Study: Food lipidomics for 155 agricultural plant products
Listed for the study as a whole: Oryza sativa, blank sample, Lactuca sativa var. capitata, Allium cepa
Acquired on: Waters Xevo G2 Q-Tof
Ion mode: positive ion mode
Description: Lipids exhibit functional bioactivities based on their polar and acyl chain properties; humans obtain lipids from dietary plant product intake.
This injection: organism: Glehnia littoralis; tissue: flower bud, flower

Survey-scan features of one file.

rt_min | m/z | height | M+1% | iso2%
11.31 | 901.805 | 5.7e2 | - | -
11.31 | 1017.945 | 5.1e2 | - | -
11.31 | 902.785 | 4.0e2 | - | -
11.31 | 1016.982 | 3.9e2 | - | -
11.31 | 151.125 | 3.3e2 | - | -
11.31 | 575.498 | 2.6e2 | - | -
11.32 | 991.955 | 9.0e2 | - | -
11.32 | 1028.955 | 4.5e2 | - | -
11.32 | 195.126 | 2.9e2 | - | -
11.32 | 125.109 | 6.1e2 | - | -
11.32 | 130.048 | 4.6e2 | - | -
11.33 | 690.503 | 1.1e3 | 32 | -
11.33 | 1068.012 | 7.8e2 | - | -
11.33 | 183.146 | 7.0e2 | - | -
11.33 | 392.290 | 4.5e2 | - | -
11.33 | 167.036 | 3.3e2 | - | -
11.33 | 782.564 | 3.2e2 | - | -
11.33 | 1032.991 | 2.5e2 | - | -
11.33 | 714.496 | 8.6e2 | - | -
11.33 | 716.526 | 7.8e2 | - | -
11.33 | 301.223 | 3.4e2 | - | -
11.33 | 149.024 | 1.4e3 | - | -
11.33 | 1066.977 | 1.0e3 | - | -
11.33 | 900.809 | 8.6e2 | - | -
11.33 | 195.143 | 3.0e2 | - | -
11.33 | 1193.125 | 2.8e2 | - | -
11.33 | 1107.045 | 2.7e2 | - | -
11.34 | 209.082 | 6.2e2 | - | -
11.34 | 692.514 | 4.3e2 | - | -
11.34 | 758.572 | 3.8e2 | - | -
11.35 | 129.102 | 4.1e2 | - | -
11.35 | 199.169 | 3.4e2 | - | -
11.35 | 158.153 | 3.0e2 | - | -
11.35 | 721.476 | 2.7e2 | - | -
11.35 | 139.126 | 3.0e2 | - | -
11.36 | 900.786 | 7.9e2 | - | -
11.36 | 1059.007 | 6.2e2 | - | -
11.36 | 992.932 | 5.3e2 | - | -
11.36 | 128.107 | 5.3e2 | - | -
11.36 | 1032.996 | 4.8e2 | - | -
11.36 | 279.162 | 4.6e2 | - | -
11.36 | 893.541 | 2.9e2 | - | -
11.36 | 147.931 | 1.7e3 | - | -
11.36 | 714.486 | 6.1e2 | - | -
11.36 | 155.114 | 2.9e2 | - | -
11.36 | 167.030 | 2.6e2 | - | -
11.36 | 990.952 | 1.6e3 | 74 | 36
11.36 | 114.089 | 4.2e2 | - | -
11.37 | 251.183 | 3.0e2 | - | -
11.37 | 690.521 | 4.5e2 | - | -
11.37 | 137.110 | 4.1e2 | - | -
11.37 | 1006.884 | 3.9e2 | - | -
11.38 | 237.180 | 4.1e2 | - | -
11.38 | 1031.962 | 3.5e2 | - | -
11.38 | 301.211 | 4.3e2 | - | -
11.38 | 715.512 | 3.3e2 | - | -
11.38 | 943.848 | 2.6e2 | - | -
11.38 | 1059.979 | 2.5e2 | - | -
11.39 | 907.941 | 2.6e2 | - | -
11.39 | 111.092 | 8.4e2 | - | -
11.39 | 1054.972 | 6.2e2 | 52 | -
11.40 | 690.515 | 8.5e2 | - | -
11.40 | 206.152 | 3.4e2 | - | -
11.40 | 1033.989 | 3.3e2 | - | -
11.40 | 907.928 | 4.6e2 | - | -
11.40 | 129.105 | 4.5e2 | - | -
11.40 | 717.536 | 3.8e2 | - | -
11.40 | 991.946 | 1.2e3 | - | -
11.40 | 170.126 | 9.1e2 | - | -
11.40 | 199.172 | 3.0e2 | - | -
11.40 | 427.389 | 2.8e2 | - | -
11.40 | 1045.000 | 2.5e2 | - | -
11.40 | 128.110 | 2.5e2 | - | -
11.41 | 903.817 | 7.2e2 | - | -
11.41 | 427.374 | 5.7e2 | - | -
11.41 | 1019.963 | 5.2e2 | - | -
11.41 | 171.149 | 5.0e2 | - | -
11.41 | 901.802 | 4.8e2 | - | -
11.41 | 692.533 | 6.2e2 | - | -
11.41 | 1054.985 | 5.1e2 | 56 | -
11.41 | 129.099 | 4.5e2 | - | -
11.41 | 1031.977 | 4.4e2 | - | -
11.42 | 301.209 | 8.3e2 | - | -
11.42 | 139.123 | 3.8e2 | - | -
11.42 | 183.149 | 6.2e2 | - | -
11.42 | 167.033 | 3.7e2 | - | -
11.42 | 121.120 | 3.2e2 | - | -
11.43 | 990.933 | 1.5e3 | - | -
11.43 | 1018.971 | 1.3e3 | - | -
11.43 | 1032.972 | 4.5e2 | - | -
11.43 | 151.122 | 3.2e2 | - | -
11.43 | 758.566 | 6.0e2 | - | -
11.43 | 1133.016 | 3.8e2 | - | -
11.43 | 1045.983 | 2.8e2 | - | -
11.44 | 906.921 | 1.0e3 | - | -
11.44 | 1057.991 | 8.2e2 | - | -
11.44 | 714.512 | 7.8e2 | - | -
11.44 | 1020.967 | 2.6e2 | - | -
11.44 | 111.092 | 8.9e2 | - | -
11.44 | 279.164 | 5.1e2 | - | -
11.44 | 301.218 | 3.1e2 | - | -
11.44 | 906.908 | 8.2e2 | - | -
11.44 | 871.573 | 4.8e2 | - | -
11.44 | 151.121 | 4.4e2 | - | -
11.44 | 1021.904 | 3.2e2 | 67 | -
11.45 | 718.542 | 4.8e2 | - | -
11.45 | 1021.958 | 2.6e2 | - | -
11.45 | 142.121 | 2.5e2 | - | -
11.45 | 1086.995 | 3.4e2 | - | -
11.46 | 1022.930 | 3.8e2 | - | -
11.46 | 714.518 | 6.1e2 | - | -
11.46 | 1054.956 | 3.7e2 | - | -
11.47 | 183.145 | 4.0e2 | - | -
11.47 | 167.030 | 3.1e2 | - | -
11.47 | 1196.122 | 7.4e2 | - | -
11.47 | 199.168 | 3.3e2 | - | -
11.48 | 156.137 | 5.5e2 | - | -
11.48 | 301.212 | 4.4e2 | - | -
11.48 | 427.378 | 4.3e2 | - | -
11.48 | 167.039 | 3.5e2 | - | -
11.48 | 170.131 | 1.1e3 | - | -
11.48 | 114.093 | 5.1e2 | - | -
11.48 | 188.957 | 9.1e2 | - | -
11.48 | 392.297 | 5.8e2 | - | -
11.48 | 900.824 | 5.0e2 | - | -
11.48 | 758.579 | 3.6e2 | - | -
11.48 | 715.510 | 3.4e2 | - | -
11.48 | 1031.958 | 2.6e2 | - | -
11.49 | 850.775 | 2.8e2 | - | -
11.49 | 1018.964 | 1.8e3 | - | -
11.49 | 690.507 | 1.2e3 | 28 | -
11.49 | 167.036 | 5.8e2 | - | -
11.49 | 125.110 | 4.2e2 | - | -
11.49 | 217.108 | 3.5e2 | - | -
11.50 | 947.949 | 4.6e2 | - | -
11.50 | 692.516 | 3.6e2 | - | -
11.50 | 199.173 | 4.7e2 | - | -
11.50 | 902.822 | 4.5e2 | - | -
11.50 | 155.112 | 2.7e2 | - | -
11.50 | 991.934 | 2.6e2 | - | -
11.51 | 902.806 | 6.3e2 | 75 | -
11.51 | 183.150 | 5.8e2 | - | -
11.51 | 1019.970 | 5.6e2 | - | -
11.51 | 907.911 | 4.5e2 | - | -
11.51 | 1087.020 | 3.2e2 | - | -
11.51 | 1195.088 | 3.2e2 | - | -
11.51 | 118.083 | 3.0e2 | - | -
11.51 | 1031.979 | 2.9e2 | - | -
11.51 | 427.370 | 4.9e2 | - | -
11.51 | 719.549 | 2.8e2 | - | -
11.51 | 1019.936 | 2.7e2 | - | -
11.52 | 758.566 | 7.4e2 | - | -
11.52 | 190.952 | 3.2e2 | - | -
11.52 | 163.134 | 4.2e2 | - | -
11.52 | 1086.989 | 2.9e2 | - | -
11.52 | 1044.971 | 5.1e2 | - | -
11.52 | 1021.907 | 3.6e2 | - | -
11.52 | 782.576 | 3.4e2 | - | -
11.52 | 760.574 | 2.6e2 | - | -
11.53 | 149.930 | 1.3e3 | - | -
11.53 | 759.580 | 3.1e2 | - | -
11.53 | 718.521 | 2.7e2 | - | -
11.53 | 1060.021 | 5.5e2 | - | -
11.54 | 1057.985 | 1.4e3 | - | -
11.54 | 169.133 | 8.7e2 | - | -
11.54 | 918.840 | 3.9e2 | - | -
11.54 | 1021.929 | 5.1e2 | - | -
11.54 | 1134.042 | 3.8e2 | - | -
11.54 | 901.836 | 2.7e2 | - | -
11.54 | 158.150 | 2.5e2 | - | -
11.55 | 149.023 | 1.6e3 | - | -
11.55 | 1059.998 | 7.0e2 | - | -
11.55 | 1044.991 | 4.6e2 | - | -
11.55 | 125.106 | 4.3e2 | - | -
11.55 | 279.152 | 8.1e2 | - | -
11.55 | 139.124 | 4.9e2 | - | -
11.55 | 241.205 | 2.6e2 | - | -
11.55 | 1018.976 | 1.8e3 | - | -
11.55 | 1019.956 | 5.0e2 | - | -
11.55 | 1043.975 | 4.4e2 | - | -
11.55 | 695.477 | 3.2e2 | - | -
11.55 | 285.221 | 2.5e2 | - | -
11.56 | 1059.001 | 1.4e3 | - | -
11.56 | 167.033 | 3.7e2 | - | -
11.56 | 900.804 | 1.1e3 | - | -
11.56 | 142.125 | 2.5e2 | - | -
11.57 | 902.822 | 8.5e2 | - | -
11.57 | 718.537 | 4.8e2 | - | -
11.57 | 449.334 | 4.6e2 | - | -
11.57 | 114.093 | 4.2e2 | - | -
11.57 | 450.355 | 3.6e2 | - | -
11.57 | 898.780 | 3.4e2 | - | -
11.57 | 1042.973 | 6.5e2 | - | -
11.58 | 1133.057 | 3.6e2 | - | -
11.58 | 251.182 | 3.1e2 | - | -
11.58 | 183.147 | 4.8e2 | - | -
11.59 | 714.509 | 6.1e2 | - | -
11.59 | 718.520 | 3.4e2 | - | -
11.59 | 1352.365 | 2.8e2 | - | -
11.59 | 782.566 | 2.7e2 | - | -
11.59 | 301.218 | 4.2e2 | - | -
11.59 | 139.119 | 4.2e2 | - | -
11.59 | 697.469 | 3.3e2 | - | -
11.59 | 128.110 | 3.0e2 | - | -
11.59 | 428.381 | 2.9e2 | - | -
11.59 | 151.120 | 6.5e2 | - | -
11.59 | 155.119 | 2.8e2 | - | -
11.60 | 1022.914 | 5.6e2 | - | -
11.60 | 392.283 | 5.0e2 | - | -
11.60 | 903.805 | 4.8e2 | - | -
11.60 | 1023.957 | 3.4e2 | - | -
11.60 | 1044.958 | 2.6e2 | - | -
11.60 | 575.506 | 2.6e2 | - | -
11.61 | 188.960 | 7.0e2 | - | -
11.61 | 824.762 | 2.7e2 | - | -
11.61 | 716.523 | 7.7e2 | 66 | -
11.61 | 1058.963 | 5.0e2 | - | -
11.61 | 906.907 | 3.7e2 | - | -
11.61 | 1059.032 | 2.7e2 | - | -
11.62 | 427.375 | 5.3e2 | - | -
11.63 | 139.125 | 3.7e2 | - | -
11.63 | 692.507 | 4.4e2 | - | -
11.63 | 207.155 | 3.4e2 | - | -
11.63 | 285.215 | 3.0e2 | - | -
11.63 | 1043.960 | 2.8e2 | - | -
11.64 | 188.955 | 8.6e2 | - | -
11.64 | 902.806 | 5.9e2 | - | -
11.64 | 1057.968 | 3.2e2 | - | -
11.65 | 167.035 | 3.2e2 | - | -
11.65 | 155.115 | 2.8e2 | - | -
11.65 | 118.085 | 7.3e2 | - | -
11.65 | 217.104 | 3.1e2 | - | -
11.65 | 207.159 | 3.1e2 | - | -
11.65 | 692.525 | 2.8e2 | - | -
11.65 | 904.807 | 2.8e2 | - | -
11.65 | 125.106 | 1.1e3 | - | -
11.65 | 151.123 | 3.8e2 | - | -
11.66 | 717.523 | 5.1e2 | - | -
11.66 | 1043.997 | 3.5e2 | - | -
11.66 | 427.384 | 2.6e2 | - | -
11.66 | 393.289 | 2.6e2 | - | -
11.66 | 1022.964 | 3.8e2 | - | -
11.66 | 782.581 | 3.6e2 | - | -
11.66 | 758.563 | 2.8e2 | - | -
11.67 | 251.188 | 3.4e2 | - | -
11.67 | 898.776 | 2.6e2 | - | -
11.67 | 139.121 | 6.1e2 | - | -
11.67 | 903.819 | 3.8e2 | - | -
11.68 | 188.951 | 7.1e2 | - | -
11.68 | 690.511 | 6.0e2 | - | -
11.68 | 716.521 | 6.3e2 | - | -
11.68 | 207.154 | 3.9e2 | - | -
11.68 | 169.135 | 6.2e2 | - | -
11.68 | 206.153 | 4.2e2 | - | -
11.68 | 943.845 | 3.7e2 | - | -
11.68 | 170.151 | 3.0e2 | - | -
11.68 | 691.500 | 2.7e2 | - | -
11.69 | 1361.142 | 9.0e2 | - | -
11.69 | 392.283 | 5.7e2 | - | -
11.69 | 183.151 | 4.8e2 | - | -
11.69 | 718.544 | 4.7e2 | - | -
11.69 | 338.340 | 3.3e2 | - | -
11.69 | 714.521 | 3.0e2 | - | -
11.69 | 1110.020 | 2.6e2 | - | -
11.69 | 721.479 | 2.8e2 | - | -
11.70 | 207.159 | 3.0e2 | - | -
11.71 | 716.543 | 6.4e2 | - | -
11.71 | 691.516 | 4.0e2 | - | -
11.71 | 719.541 | 3.4e2 | - | -
11.71 | 139.124 | 2.9e2 | - | -
11.71 | 190.955 | 9.0e2 | - | -
11.71 | 169.131 | 7.1e2 | - | -
11.71 | 125.105 | 6.6e2 | - | -
11.71 | 1030.979 | 4.8e2 | - | -
11.71 | 167.036 | 4.0e2 | - | -
11.71 | 114.085 | 2.5e2 | - | -
11.72 | 900.799 | 9.4e2 | - | -
11.72 | 301.217 | 5.8e2 | - | -
11.72 | 695.457 | 5.5e2 | - | -
11.72 | 170.157 | 3.9e2 | - | -
11.72 | 142.120 | 3.3e2 | - | -
11.72 | 151.122 | 3.2e2 | - | -
11.72 | 1110.030 | 3.5e2 | - | -
11.72 | 871.578 | 2.8e2 | - | -
11.72 | 719.459 | 2.7e2 | - | -
11.72 | 1068.986 | 1.5e3 | 84 | -
11.72 | 714.501 | 8.0e2 | - | -
11.72 | 392.286 | 4.3e2 | - | -
11.72 | 1016.962 | 2.6e2 | - | -
11.73 | 716.517 | 1.0e3 | - | -
11.73 | 427.382 | 5.8e2 | - | -
11.73 | 167.031 | 3.4e2 | - | -
11.74 | 1111.038 | 4.1e2 | - | -
11.74 | 195.126 | 4.0e2 | - | -
11.74 | 156.137 | 3.0e2 | - | -
11.75 | 183.147 | 5.7e2 | - | -
11.75 | 279.157 | 4.6e2 | - | -
11.76 | 900.802 | 1.1e3 | - | -
11.76 | 114.092 | 5.9e2 | - | -
11.76 | 128.105 | 4.3e2 | - | -
11.76 | 902.816 | 8.9e2 | - | -
11.77 | 1068.966 | 1.1e3 | - | -
11.77 | 139.118 | 3.2e2 | - | -
11.77 | 128.109 | 3.4e2 | - | -
11.77 | 183.150 | 3.3e2 | - | -
11.78 | 392.282 | 5.9e2 | - | -
11.78 | 207.163 | 4.4e2 | - | -
11.78 | 893.550 | 2.8e2 | - | -
11.78 | 690.506 | 8.0e2 | - | -
11.79 | 1070.988 | 2.9e2 | - | -
11.79 | 190.958 | 6.7e2 | - | -
11.79 | 151.121 | 3.2e2 | - | -
11.79 | 760.580 | 3.1e2 | - | -
11.79 | 782.568 | 2.8e2 | - | -
11.79 | 209.075 | 2.7e2 | - | -
11.79 | 427.381 | 6.0e2 | - | -
11.79 | 139.122 | 4.4e2 | - | -
11.79 | 902.803 | 3.4e2 | - | -
11.80 | 237.183 | 3.6e2 | - | -
11.80 | 149.023 | 1.1e3 | - | -
11.80 | 1068.980 | 1.0e3 | - | -
11.80 | 450.360 | 3.2e2 | - | -
11.80 | 199.168 | 2.9e2 | - | -
11.81 | 195.131 | 2.6e2 | - | -
11.81 | 900.784 | 1.1e3 | 17 | -
11.81 | 301.212 | 5.8e2 | - | -
11.81 | 167.033 | 5.5e2 | - | -
11.81 | 1030.976 | 4.8e2 | - | -
11.81 | 158.156 | 3.1e2 | - | -
11.82 | 758.573 | 4.2e2 | - | -
11.82 | 1351.890 | 2.8e2 | - | -
11.82 | 147.931 | 1.4e3 | - | -
11.82 | 716.521 | 6.8e2 | - | -
11.82 | 251.188 | 3.4e2 | - | -
11.83 | 183.146 | 3.8e2 | - | -
11.83 | 151.122 | 3.8e2 | - | -
11.83 | 691.502 | 3.0e2 | - | -
11.83 | 155.118 | 2.6e2 | - | -
11.83 | 170.126 | 1.3e3 | - | -
11.83 | 1071.009 | 2.7e2 | - | -
11.84 | 391.280 | 1.9e3 | - | -
11.84 | 114.091 | 3.8e2 | - | -
11.84 | 338.342 | 4.8e2 | - | -
11.84 | 158.153 | 2.9e2 | - | -
11.84 | 142.121 | 2.6e2 | - | -
11.85 | 419.304 | 5.4e2 | - | -
11.85 | 717.516 | 4.0e2 | - | -
11.85 | 428.382 | 2.9e2 | - | -
11.85 | 901.801 | 5.8e2 | - | -
11.85 | 900.770 | 3.7e2 | - | -
11.86 | 167.037 | 2.5e2 | - | -
11.86 | 125.109 | 5.8e2 | - | -
11.86 | 139.122 | 4.8e2 | - | -
11.86 | 207.156 | 3.7e2 | - | -
11.87 | 129.102 | 5.2e2 | - | -
11.87 | 217.046 | 4.6e2 | - | -
11.87 | 714.490 | 4.6e2 | - | -
11.87 | 901.816 | 4.7e2 | - | -
11.87 | 898.794 | 3.8e2 | 73 | -
11.87 | 903.800 | 3.7e2 | - | -
11.87 | 1032.008 | 2.7e2 | - | -
11.87 | 188.957 | 9.3e2 | - | -
11.87 | 121.120 | 2.8e2 | - | -
11.88 | 715.507 | 4.3e2 | - | -
11.88 | 128.105 | 4.2e2 | - | -
11.89 | 199.172 | 3.3e2 | - | -
11.89 | 717.524 | 2.5e2 | - | -
11.89 | 167.030 | 4.8e2 | - | -
11.89 | 691.516 | 4.8e2 | - | -
11.89 | 1018.972 | 4.7e2 | - | -
11.89 | 695.475 | 2.8e2 | - | -
11.89 | 156.108 | 2.5e2 | - | -
11.90 | 149.923 | 8.9e2 | - | -
11.90 | 207.157 | 2.7e2 | - | -
11.90 | 198.156 | 2.6e2 | - | -
11.90 | 714.509 | 7.3e2 | - | -
11.90 | 279.161 | 4.9e2 | - | -
11.90 | 718.536 | 4.7e2 | - | -
11.90 | 137.103 | 2.6e2 | - | -
11.91 | 183.150 | 5.3e2 | - | -
11.91 | 575.501 | 3.4e2 | - | -
11.91 | 190.956 | 8.7e2 | - | -
11.91 | 151.099 | 2.6e2 | - | -
11.91 | 719.555 | 2.6e2 | - | -
11.92 | 391.282 | 1.8e3 | 22 | -
11.92 | 692.516 | 6.2e2 | - | -
11.92 | 1515.436 | 3.7e2 | - | -
11.92 | 114.088 | 3.6e2 | - | -
11.93 | 171.148 | 4.7e2 | - | -
11.93 | 717.509 | 2.5e2 | - | -
11.94 | 169.133 | 1.2e3 | - | -
11.94 | 139.121 | 4.5e2 | - | -
11.94 | 167.039 | 2.8e2 | - | -
11.94 | 167.028 | 2.6e2 | - | -
11.95 | 151.118 | 4.3e2 | - | -
11.95 | 690.519 | 4.2e2 | - | -
11.95 | 155.116 | 3.2e2 | - | -
11.95 | 190.955 | 1.1e3 | - | -
11.95 | 111.093 | 8.5e2 | - | -
11.95 | 217.049 | 3.1e2 | - | -
